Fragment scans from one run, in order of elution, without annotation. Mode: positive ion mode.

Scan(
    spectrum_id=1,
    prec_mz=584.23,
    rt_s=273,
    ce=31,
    MZ=[300.18, 361.83, 339.69, 305.90, 285.50, 350.78, 295.65, 317.72, 320.39, 553.22, 221.10, 364.41, 314.89, 344.08, 251.55, 335.10, 405.42, 243.18],
    intensity=[100, 93, 90, 89, 87, 82, 81, 81, 79, 73, 71, 71, 70, 70, 68, 68, 67, 61]
)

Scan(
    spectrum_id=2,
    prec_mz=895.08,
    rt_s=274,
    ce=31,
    MZ=[876.37, 861.31, 879.92, 850.82, 879.09, 833.82, 872.91, 862.05, 872.00, 863.09, 867.56, 836.04, 883.69, 868.84, 864.81, 692.28, 882.30, 655.31],
    intensity=[100, 51, 46, 34, 34, 32, 31, 30, 27, 23, 23, 21, 20, 20, 20, 17, 17, 17]
)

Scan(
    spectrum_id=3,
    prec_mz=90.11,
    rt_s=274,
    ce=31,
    MZ=[72.05, 61.74, 73.02, 58.01],
    intensity=[100, 98, 6, 5]
)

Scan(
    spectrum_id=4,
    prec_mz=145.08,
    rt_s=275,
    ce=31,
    MZ=[85.12, 127.04, 86.08, 99.08, 103.05],
    intensity=[100, 59, 6, 5, 5]
)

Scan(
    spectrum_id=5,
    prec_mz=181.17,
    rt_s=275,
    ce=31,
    MZ=[134.16, 133.18, 135.13, 149.04, 163.07, 132.29, 162.03, 160.97],
    intensity=[100, 60, 24, 22, 5, 4, 4, 2]
)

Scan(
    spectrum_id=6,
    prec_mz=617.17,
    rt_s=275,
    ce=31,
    MZ=[221.18, 314.83, 329.61, 335.16, 273.47, 300.20, 305.80, 270.81, 354.95, 295.66, 364.59, 320.49, 243.03, 339.72, 317.62, 285.48, 601.77, 597.34],
    intensity=[100, 97, 93, 81, 81, 77, 77, 74, 74, 71, 69, 68, 68, 59, 55, 53, 52, 52]
)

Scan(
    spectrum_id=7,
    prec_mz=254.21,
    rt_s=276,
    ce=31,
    MZ=[237.13],
    intensity=[100]
)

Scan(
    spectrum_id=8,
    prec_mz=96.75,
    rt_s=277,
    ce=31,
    MZ=[69.22, 79.15, 55.08, 67.45, 68.26, 57.17],
    intensity=[100, 64, 35, 12, 10, 4]
)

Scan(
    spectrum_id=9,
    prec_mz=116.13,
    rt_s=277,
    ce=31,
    MZ=[70.07, 84.04],
    intensity=[100, 7]
)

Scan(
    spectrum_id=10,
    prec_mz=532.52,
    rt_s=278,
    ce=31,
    MZ=[328.74, 372.56, 361.46, 300.40, 354.64, 350.82, 339.64, 398.71, 317.80, 243.04, 394.60, 314.66, 344.21, 221.15, 306.67, 383.81, 350.01, 460.36],
    intensity=[100, 82, 62, 61, 58, 52, 51, 46, 46, 45, 44, 44, 42, 41, 40, 40, 39, 38]
)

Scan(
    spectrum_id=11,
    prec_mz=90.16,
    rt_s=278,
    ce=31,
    MZ=[72.10, 61.57, 62.19, 73.10, 60.02, 90.23],
    intensity=[100, 58, 26, 4, 3, 2]
)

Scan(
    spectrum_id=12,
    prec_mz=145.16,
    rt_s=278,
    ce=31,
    MZ=[85.11, 127.05, 86.06, 103.11, 99.12],
    intensity=[100, 50, 7, 5, 4]
)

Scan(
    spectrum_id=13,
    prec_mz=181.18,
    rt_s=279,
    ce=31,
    MZ=[134.15, 133.15, 135.11, 148.96, 163.09, 132.32, 162.01, 160.98, 136.19],
    intensity=[100, 60, 24, 20, 6, 5, 4, 2, 2]
)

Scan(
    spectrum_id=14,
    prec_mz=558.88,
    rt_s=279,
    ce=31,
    MZ=[383.58, 339.62, 350.44, 361.68, 285.59, 221.12, 372.41, 328.58, 243.17, 389.87, 394.69, 343.88, 317.80, 329.45, 306.80, 378.74, 543.49, 546.57],
    intensity=[100, 96, 92, 91, 84, 80, 75, 74, 71, 64, 59, 58, 57, 57, 55, 52, 50, 48]
)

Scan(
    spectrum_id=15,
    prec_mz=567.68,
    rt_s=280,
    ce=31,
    MZ=[372.48, 350.54, 339.53, 344.16, 314.92, 221.19, 328.62, 222.18, 383.91, 300.10, 376.92, 354.71, 394.38, 361.69, 345.97, 317.74, 407.43, 295.66],
    intensity=[100, 96, 91, 72, 71, 64, 59, 58, 57, 54, 53, 52, 51, 50, 50, 46, 41, 41]
)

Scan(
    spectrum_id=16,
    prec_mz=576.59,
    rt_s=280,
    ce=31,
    MZ=[372.59, 295.72, 398.71, 350.79, 363.44, 365.74, 329.37, 314.66, 349.55, 339.78, 221.07, 383.96, 335.27, 328.48, 317.52, 552.12, 354.73, 306.62],
    intensity=[100, 82, 81, 69, 65, 57, 56, 50, 50, 50, 48, 47, 46, 46, 46, 46, 46, 44]
)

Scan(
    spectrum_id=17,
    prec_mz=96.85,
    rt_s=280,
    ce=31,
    MZ=[69.13, 55.14, 79.22, 66.99, 57.32],
    intensity=[100, 68, 29, 8, 5]
)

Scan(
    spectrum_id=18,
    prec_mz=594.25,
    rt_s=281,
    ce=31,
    MZ=[372.36, 354.76, 328.59, 398.81, 339.68, 350.70, 363.49, 383.70, 389.86, 361.65, 569.63, 295.59, 343.98, 578.60, 329.57, 317.70, 581.91, 365.86],
    intensity=[100, 92, 86, 83, 78, 74, 58, 56, 54, 52, 46, 46, 44, 43, 42, 41, 41, 41]
)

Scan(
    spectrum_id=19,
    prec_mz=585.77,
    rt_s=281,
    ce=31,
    MZ=[372.85, 569.79, 317.76, 339.85, 560.97, 393.29, 328.79, 361.98, 416.38, 300.18, 265.16, 365.90, 295.68, 350.62, 398.82, 221.12, 306.04, 394.54],
    intensity=[100, 90, 82, 81, 80, 76, 74, 74, 67, 66, 64, 62, 62, 59, 58, 57, 56, 56]
)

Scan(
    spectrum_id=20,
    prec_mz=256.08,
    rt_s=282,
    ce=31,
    MZ=[239.28],
    intensity=[100]
)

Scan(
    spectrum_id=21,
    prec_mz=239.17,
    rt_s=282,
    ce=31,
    MZ=[147.13, 175.16, 133.12, 221.16, 176.11, 148.21, 188.11, 134.16, 222.24, 206.14, 179.20, 135.23],
    intensity=[100, 91, 24, 21, 21, 18, 5, 4, 4, 3, 3, 2]
)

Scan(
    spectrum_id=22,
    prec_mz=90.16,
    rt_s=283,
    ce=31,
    MZ=[72.07, 62.13, 61.41, 60.01, 73.25, 58.29, 90.13, 57.25],
    intensity=[100, 39, 36, 4, 3, 3, 3, 3]
)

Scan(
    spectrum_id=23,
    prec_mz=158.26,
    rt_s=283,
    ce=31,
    MZ=[102.11, 103.17, 116.16, 158.13, 57.09],
    intensity=[100, 5, 5, 3, 3]
)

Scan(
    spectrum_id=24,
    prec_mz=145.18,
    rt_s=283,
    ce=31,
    MZ=[85.12, 127.03, 86.12, 103.12, 99.06],
    intensity=[100, 54, 7, 5, 4]
)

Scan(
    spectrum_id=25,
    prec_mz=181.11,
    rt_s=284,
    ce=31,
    MZ=[134.15, 133.17, 135.13, 148.98, 163.06, 162.08, 132.16, 160.94],
    intensity=[100, 60, 21, 13, 5, 4, 4, 3]
)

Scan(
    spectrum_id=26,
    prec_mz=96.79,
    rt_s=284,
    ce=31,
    MZ=[69.10, 55.23, 79.17, 67.38],
    intensity=[100, 71, 39, 9]
)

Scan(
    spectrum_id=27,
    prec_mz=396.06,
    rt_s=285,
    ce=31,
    MZ=[153.12, 264.75, 377.14, 363.12, 351.10, 350.17, 379.18, 339.31, 378.16, 349.17, 367.16, 353.03, 212.02, 352.13, 369.44, 335.15, 364.90, 336.10],
    intensity=[100, 46, 29, 26, 23, 20, 18, 17, 17, 12, 10, 10, 9, 9, 9, 9, 8, 7]
)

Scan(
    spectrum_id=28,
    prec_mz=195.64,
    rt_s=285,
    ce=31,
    MZ=[163.04, 177.10, 151.06, 178.11, 164.10, 139.17, 154.16, 149.17, 150.12, 137.15, 133.12, 153.11, 167.12, 168.12, 89.16, 138.20, 135.11, 179.14],
    intensity=[100, 92, 71, 53, 50, 49, 32, 29, 19, 18, 18, 17, 16, 14, 13, 13, 13, 12]
)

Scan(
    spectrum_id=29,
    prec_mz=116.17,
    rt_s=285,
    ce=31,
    MZ=[70.11, 84.08],
    intensity=[100, 6]
)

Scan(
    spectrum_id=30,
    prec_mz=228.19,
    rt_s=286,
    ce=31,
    MZ=[193.25, 211.13, 175.15, 210.23, 209.14, 109.12, 97.10, 151.14, 95.10, 212.09, 135.04, 147.16, 133.12, 129.16],
    intensity=[100, 67, 61, 46, 22, 4, 4, 4, 4, 3, 3, 3, 2, 2]
)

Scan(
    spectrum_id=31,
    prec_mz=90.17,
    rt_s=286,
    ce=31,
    MZ=[72.03, 61.33, 62.18, 73.15, 59.44, 58.11],
    intensity=[100, 60, 49, 11, 3, 2]
)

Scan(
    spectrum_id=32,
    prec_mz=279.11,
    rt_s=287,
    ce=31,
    MZ=[201.08, 202.10, 279.12, 219.06, 204.96],
    intensity=[100, 11, 8, 4, 2]
)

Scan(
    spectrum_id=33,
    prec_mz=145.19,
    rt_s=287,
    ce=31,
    MZ=[85.12, 127.06, 86.11, 103.12, 99.09],
    intensity=[100, 54, 6, 5, 4]
)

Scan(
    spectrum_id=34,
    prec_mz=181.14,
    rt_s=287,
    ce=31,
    MZ=[134.15, 133.16, 135.13, 149.05, 132.30, 163.10, 162.02, 160.89],
    intensity=[100, 59, 23, 19, 5, 5, 4, 3]
)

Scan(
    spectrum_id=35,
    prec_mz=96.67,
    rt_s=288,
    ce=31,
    MZ=[69.22, 55.11, 79.13, 68.26, 57.39],
    intensity=[100, 56, 52, 8, 6]
)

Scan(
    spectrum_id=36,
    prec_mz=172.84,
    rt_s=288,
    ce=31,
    MZ=[140.94],
    intensity=[100]
)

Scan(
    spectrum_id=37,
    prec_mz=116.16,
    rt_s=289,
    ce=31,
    MZ=[70.11, 84.04],
    intensity=[100, 8]
)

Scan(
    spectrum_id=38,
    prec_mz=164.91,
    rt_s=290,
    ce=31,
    MZ=[133.14, 132.02, 134.01, 117.98],
    intensity=[100, 13, 5, 2]
)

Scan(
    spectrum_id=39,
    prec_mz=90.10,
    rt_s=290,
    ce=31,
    MZ=[72.16, 61.90, 60.91, 90.26],
    intensity=[100, 74, 10, 4]
)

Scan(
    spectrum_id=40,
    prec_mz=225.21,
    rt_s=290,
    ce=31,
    MZ=[100.10, 207.13, 197.03, 133.18, 143.18, 165.01, 210.19, 109.19, 181.09, 151.20, 101.24, 169.18, 161.08, 95.09, 83.20, 123.20, 206.33, 137.12],
    intensity=[100, 15, 14, 10, 7, 7, 6, 6, 6, 5, 5, 4, 4, 4, 4, 4, 3, 3]
)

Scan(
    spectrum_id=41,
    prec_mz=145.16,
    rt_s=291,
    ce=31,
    MZ=[85.11, 127.05, 86.10, 99.14, 103.10],
    intensity=[100, 52, 6, 5, 5]
)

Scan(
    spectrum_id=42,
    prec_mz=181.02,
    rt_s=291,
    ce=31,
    MZ=[134.15, 133.16, 135.09, 149.11, 132.27, 163.08, 162.06, 161.08],
    intensity=[100, 65, 19, 12, 7, 6, 6, 2]
)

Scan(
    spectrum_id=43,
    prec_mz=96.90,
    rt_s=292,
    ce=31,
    MZ=[55.18, 69.19, 79.16, 70.32, 67.07, 97.05],
    intensity=[100, 71, 36, 10, 7, 6]
)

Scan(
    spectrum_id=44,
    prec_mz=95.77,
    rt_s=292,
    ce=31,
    MZ=[67.21, 77.97, 68.21, 55.23],
    intensity=[100, 46, 40, 34]
)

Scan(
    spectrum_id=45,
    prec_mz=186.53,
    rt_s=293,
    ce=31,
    MZ=[71.18, 57.13, 169.06, 85.08, 168.22, 153.96, 140.19, 129.22, 155.10, 126.15, 159.12, 123.08, 170.02, 99.26, 111.13, 143.11, 158.09, 141.15],
    intensity=[100, 78, 66, 65, 62, 22, 14, 12, 12, 12, 11, 11, 11, 10, 10, 10, 9, 9]
)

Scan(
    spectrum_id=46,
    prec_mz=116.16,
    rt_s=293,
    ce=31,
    MZ=[70.10, 84.07],
    intensity=[100, 6]
)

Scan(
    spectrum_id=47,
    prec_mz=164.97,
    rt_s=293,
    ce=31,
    MZ=[133.11, 132.05, 133.97],
    intensity=[100, 9, 3]
)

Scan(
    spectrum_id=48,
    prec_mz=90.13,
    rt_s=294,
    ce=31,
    MZ=[72.06, 61.83, 60.25, 61.02, 73.11, 57.86],
    intensity=[100, 58, 7, 5, 4, 2]
)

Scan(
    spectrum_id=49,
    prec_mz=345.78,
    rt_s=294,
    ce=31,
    MZ=[313.24, 331.03, 327.09, 314.19, 328.20, 299.25, 201.02, 329.02, 298.60, 330.39, 332.14, 285.15, 317.07, 301.12, 300.21],
    intensity=[100, 22, 18, 14, 9, 4, 4, 3, 3, 3, 3, 3, 2, 2, 2]
)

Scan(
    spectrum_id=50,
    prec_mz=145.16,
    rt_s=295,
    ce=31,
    MZ=[85.12, 127.09, 103.17, 86.18, 99.11],
    intensity=[100, 62, 7, 6, 6]
)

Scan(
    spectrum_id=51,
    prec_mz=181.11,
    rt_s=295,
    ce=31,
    MZ=[134.13, 133.16, 135.13, 148.97, 163.06, 132.29, 161.98, 136.20],
    intensity=[100, 62, 22, 10, 8, 6, 4, 2]
)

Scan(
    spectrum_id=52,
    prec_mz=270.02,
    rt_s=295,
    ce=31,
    MZ=[253.09, 251.17, 237.04],
    intensity=[100, 3, 2]
)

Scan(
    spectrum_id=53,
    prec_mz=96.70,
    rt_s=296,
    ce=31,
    MZ=[55.23, 69.06, 79.24, 56.38],
    intensity=[100, 81, 26, 4]
)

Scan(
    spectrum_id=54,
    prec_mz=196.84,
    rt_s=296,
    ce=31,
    MZ=[179.09, 178.02, 164.06, 154.00, 137.18, 151.14, 169.14, 168.12, 165.02, 150.15, 153.00, 161.22, 141.17, 167.00, 152.08, 138.27, 155.12, 180.19],
    intensity=[100, 53, 47, 41, 30, 22, 22, 22, 20, 19, 13, 13, 12, 12, 11, 11, 11, 9]
)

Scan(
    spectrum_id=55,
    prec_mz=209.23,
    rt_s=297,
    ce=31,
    MZ=[194.16, 209.18, 195.21],
    intensity=[100, 69, 12]
)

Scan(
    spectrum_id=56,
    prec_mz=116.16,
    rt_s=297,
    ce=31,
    MZ=[70.11, 84.15],
    intensity=[100, 4]
)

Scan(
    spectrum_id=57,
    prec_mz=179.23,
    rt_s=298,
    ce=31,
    MZ=[109.09, 95.13, 123.02, 119.11, 161.15, 105.11, 135.20, 81.11, 133.20, 121.14, 69.19, 137.16, 83.18, 110.06, 67.20, 93.14, 179.23, 96.25],
    intensity=[100, 62, 31, 30, 29, 20, 20, 19, 14, 10, 8, 8, 7, 7, 5, 5, 4, 4]
)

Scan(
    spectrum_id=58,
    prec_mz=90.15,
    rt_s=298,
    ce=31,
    MZ=[72.15, 61.88, 60.93],
    intensity=[100, 63, 5]
)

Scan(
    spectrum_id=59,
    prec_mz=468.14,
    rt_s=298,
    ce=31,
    MZ=[451.02, 393.31, 449.32, 458.71, 383.39, 435.16, 436.17, 423.21, 394.42, 392.24, 452.19, 439.32, 407.86, 411.07, 459.47],
    intensity=[100, 10, 8, 5, 5, 5, 4, 3, 3, 3, 3, 2, 2, 2, 2]
)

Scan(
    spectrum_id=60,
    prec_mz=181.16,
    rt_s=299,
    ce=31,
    MZ=[134.15, 133.14, 135.11, 148.95, 163.06, 162.00, 132.35, 136.18, 161.09],
    intensity=[100, 60, 24, 11, 6, 5, 5, 2, 2]
)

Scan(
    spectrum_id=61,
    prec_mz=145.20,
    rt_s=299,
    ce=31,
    MZ=[85.13, 127.07, 86.21, 103.18, 99.12],
    intensity=[100, 57, 6, 5, 4]
)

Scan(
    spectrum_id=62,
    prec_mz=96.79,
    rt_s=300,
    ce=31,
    MZ=[69.13, 55.20, 97.15, 79.07, 69.98, 81.86, 68.03],
    intensity=[100, 80, 29, 22, 10, 10, 10]
)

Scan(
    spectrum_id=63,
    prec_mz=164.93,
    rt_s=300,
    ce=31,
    MZ=[133.02, 132.01, 133.96],
    intensity=[100, 8, 2]
)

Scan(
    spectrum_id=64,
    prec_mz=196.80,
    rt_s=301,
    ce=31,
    MZ=[179.11, 151.14, 164.02, 178.00, 137.08, 154.07, 123.22, 165.11, 141.07, 153.00, 150.06, 169.19, 167.10, 161.23, 168.10, 152.15, 139.18, 155.12],
    intensity=[100, 39, 36, 28, 26, 25, 11, 11, 11, 11, 10, 9, 9, 8, 8, 7, 7, 6]
)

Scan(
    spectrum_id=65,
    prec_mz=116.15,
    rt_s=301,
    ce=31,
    MZ=[70.09, 84.08],
    intensity=[100, 5]
)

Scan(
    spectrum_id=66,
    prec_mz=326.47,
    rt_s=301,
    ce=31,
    MZ=[326.38, 186.25, 187.28, 309.20, 308.44, 279.03, 294.22, 307.22, 281.13, 293.15, 251.00, 280.17, 184.29, 295.15, 283.30, 250.25, 282.27, 299.29],
    intensity=[100, 31, 4, 3, 3, 3, 2, 2, 2, 2, 2, 1, 1, 1, 1, 1, 1, 1]
)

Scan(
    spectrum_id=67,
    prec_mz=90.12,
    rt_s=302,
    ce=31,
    MZ=[72.12, 61.91, 60.96, 90.04, 59.82],
    intensity=[100, 78, 11, 6, 2]
)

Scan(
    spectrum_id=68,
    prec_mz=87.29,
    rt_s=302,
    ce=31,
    MZ=[69.10, 55.10, 57.18],
    intensity=[100, 91, 12]
)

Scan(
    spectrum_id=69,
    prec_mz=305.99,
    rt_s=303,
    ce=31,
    MZ=[288.87, 144.96, 271.14, 216.89],
    intensity=[100, 10, 7, 6]
)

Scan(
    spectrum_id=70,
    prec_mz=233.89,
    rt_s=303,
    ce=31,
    MZ=[216.19, 215.05, 201.03, 205.04, 189.13, 203.01, 217.12, 191.18, 187.14, 219.19, 218.16, 177.20, 207.09, 173.13, 205.97, 190.47, 159.12, 161.21],
    intensity=[100, 91, 73, 73, 61, 58, 55, 51, 40, 37, 28, 26, 25, 22, 21, 21, 21, 20]
)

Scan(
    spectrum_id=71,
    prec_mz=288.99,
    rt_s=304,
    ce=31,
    MZ=[270.22, 271.19, 118.21, 256.94, 144.17, 145.08, 243.14, 255.95, 245.09, 246.14, 242.05, 261.05, 164.26, 100.21, 216.66, 231.17],
    intensity=[100, 35, 13, 11, 10, 6, 6, 5, 5, 4, 3, 3, 3, 3, 2, 2]
)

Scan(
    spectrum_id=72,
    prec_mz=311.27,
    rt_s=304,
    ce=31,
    MZ=[167.21, 279.01, 311.30, 293.25, 278.12, 292.35, 267.05, 294.22, 279.91, 268.88, 282.37, 265.18, 143.05, 296.91, 295.50, 280.94, 302.13, 236.91],
    intensity=[100, 87, 73, 70, 64, 37, 36, 26, 21, 19, 19, 17, 14, 13, 12, 12, 12, 11]
)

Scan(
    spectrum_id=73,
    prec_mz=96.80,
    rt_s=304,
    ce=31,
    MZ=[69.17, 55.08, 79.14, 68.21],
    intensity=[100, 55, 33, 28]
)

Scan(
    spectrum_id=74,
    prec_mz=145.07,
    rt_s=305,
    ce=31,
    MZ=[85.13, 127.04, 86.17, 103.20, 99.10, 73.12, 98.11],
    intensity=[100, 52, 6, 5, 4, 2, 2]
)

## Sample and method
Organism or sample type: Rattus norvegicus
Instrument: Thermo Q Exactive Orbitrap
Sample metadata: material: brain tissue; method: positive mode, reversed phase C18-PFP; chromatography: Reversed phase; ACE Excel 2 C18-PFP (100 x 2.1mm, 2um)
Title: Cocaine administration and withdrawal
